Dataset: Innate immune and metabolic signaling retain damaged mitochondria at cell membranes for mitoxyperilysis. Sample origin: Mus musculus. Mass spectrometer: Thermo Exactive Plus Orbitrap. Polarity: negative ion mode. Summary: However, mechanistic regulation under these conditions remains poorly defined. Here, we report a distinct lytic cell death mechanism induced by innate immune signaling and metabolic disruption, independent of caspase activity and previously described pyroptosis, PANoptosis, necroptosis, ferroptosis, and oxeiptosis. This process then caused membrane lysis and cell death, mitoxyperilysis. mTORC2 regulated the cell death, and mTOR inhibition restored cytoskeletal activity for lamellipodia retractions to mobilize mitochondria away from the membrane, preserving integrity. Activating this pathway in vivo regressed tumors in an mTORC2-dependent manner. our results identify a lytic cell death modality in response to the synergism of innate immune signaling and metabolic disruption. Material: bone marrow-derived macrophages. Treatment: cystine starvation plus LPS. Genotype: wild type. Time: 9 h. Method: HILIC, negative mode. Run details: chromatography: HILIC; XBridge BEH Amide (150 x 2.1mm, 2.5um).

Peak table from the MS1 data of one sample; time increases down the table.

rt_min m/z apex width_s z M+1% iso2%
4.11 165.0225 1.5e5 15 1 5 4
4.11 256.0282 1.1e5 15 1 10 -
4.11 251.0507 3.1e4 7 - - -
4.15 202.0542 1.9e5 12 1 6 -
4.15 263.0226 1.1e5 15 1 10 4
4.15 61.9750 4.0e4 10 - - -
4.15 301.1657 3.6e4 10 - - -
4.15 155.0349 3.5e4 10 - - -
4.20 185.0277 2.5e5 12 1 6 4
4.20 193.0868 1.2e5 8 - - -
4.24 156.9963 1.3e5 10 - - -
4.24 155.0019 1.0e5 18 1 5 -
4.24 151.0070 6.0e4 13 - - -
4.24 79.9568 3.9e4 25 - - -
4.24 62.0006 3.7e4 20 - - -
4.24 202.0178 3.5e4 10 - - -
4.24 132.9697 3.0e4 13 - - -
4.28 114.9363 3.3e5 58 1 2 -
4.28 125.9288 1.8e5 165 - - -
4.28 128.9926 1.1e5 8 - - -
4.28 137.0355 1.0e5 13 - - -
4.28 255.9894 3.2e4 10 - - -
4.32 126.9956 4.1e5 8 - - -
4.32 174.0229 1.6e5 13 - - -
4.32 164.9863 4.3e4 13 - - -
4.32 320.1348 3.3e4 13 - - -
4.36 167.0382 6.4e5 13 1 3 3
4.36 228.0699 3.8e5 13 1 8 -
4.36 317.1352 2.6e5 10 - - -
4.36 182.0458 1.1e5 18 1 8 -
4.36 191.1077 7.0e4 13 - - -
4.40 217.1080 3.6e5 20 1 8 -
4.40 249.1527 2.3e5 13 1 12 -
4.40 136.9914 2.2e5 18 1 3 3
4.40 133.9917 1.2e5 15 - - -
4.40 137.0243 8.1e4 8 - - -
4.40 199.0280 5.1e4 48 - - -
4.40 92.0264 4.3e4 10 - - -
4.40 483.1688 4.2e4 13 - - -
4.40 235.1006 3.3e4 10 - - -
4.45 152.9864 7.9e5 15 1 2 2
4.45 434.2369 2.4e5 10 1 26 -
4.45 155.0714 1.4e5 23 1 6 -
4.45 233.0816 4.5e4 10 - - -
4.45 267.1000 3.5e4 10 - - -
4.45 175.0531 3.4e4 13 - - -
4.45 337.1422 3.3e4 13 - - -
4.49 241.9961 3.2e5 20 2 17 -
4.49 149.0095 1.8e5 18 - - -
4.49 410.2369 1.4e5 10 1 25 -
4.49 242.9943 1.0e5 20 2 19 -
4.49 239.2014 8.5e4 25 1 17 -
4.49 144.0455 8.4e4 10 - - -
4.49 436.2526 4.9e4 13 - - -
4.49 201.0174 4.4e4 15 - - -
4.49 412.2525 3.8e4 13 - - -
4.53 197.0489 3.6e5 15 1 5 3
4.53 225.0619 2.2e5 18 1 5 -
4.53 241.2171 1.9e5 15 1 16 -
4.53 166.0404 1.6e5 18 - - -
4.53 199.0166 9.0e4 15 - - -
4.53 139.9989 3.2e4 48 - - -
4.53 408.2212 3.2e4 10 - - -
4.53 189.0920 3.1e4 15 - - -
4.57 388.2527 8.2e5 13 1 20 3
4.57 149.0608 6.6e5 10 1 6 -
4.57 390.2683 5.2e5 13 1 20 3
4.57 339.3268 4.5e5 13 1 20 3
4.57 213.1859 1.7e5 28 1 13 -
4.57 215.0513 1.1e5 35 - - -
4.57 386.2369 9.8e4 13 1 20 -
4.57 113.0608 8.9e4 20 1 6 -
4.57 151.0400 8.5e4 15 - - -
4.57 152.0353 3.9e4 15 - - -
4.57 225.1858 3.4e4 18 - - -
4.57 195.0662 3.1e4 15 - - -
4.57 384.2212 3.1e4 10 - - -
4.62 199.1703 5.4e5 13 1 10 -
4.62 311.2954 2.8e5 13 1 18 -
4.62 213.0768 1.7e5 10 1 7 -
4.62 325.3110 1.7e5 10 1 20 -
4.62 197.1546 1.5e5 13 1 10 -
4.62 155.1441 7.5e4 10 - - -
4.62 211.1702 3.6e4 15 - - -
4.62 169.0870 3.4e4 15 - - -
4.66 362.2370 6.4e5 13 1 17 3
4.66 360.2213 2.7e5 13 1 16 -
4.66 297.2796 4.5e4 23 1 25 -
4.66 154.0145 4.5e4 28 - - -
4.66 183.0331 3.6e4 18 - - -
4.66 305.2482 3.3e4 13 - - -
4.70 473.2178 5.6e5 13 1 27 4
4.70 449.1735 5.4e5 10 1 23 26
4.70 697.4709 2.4e5 10 1 44 12
4.70 127.0401 1.5e5 13 - - -
4.70 303.2327 1.2e5 13 1 22 -
4.70 164.0176 9.6e4 8 - - -
4.70 83.0500 9.6e4 13 - - -
4.70 422.2030 3.3e4 23 1 18 -
4.70 567.5362 3.1e4 13 1 52 -
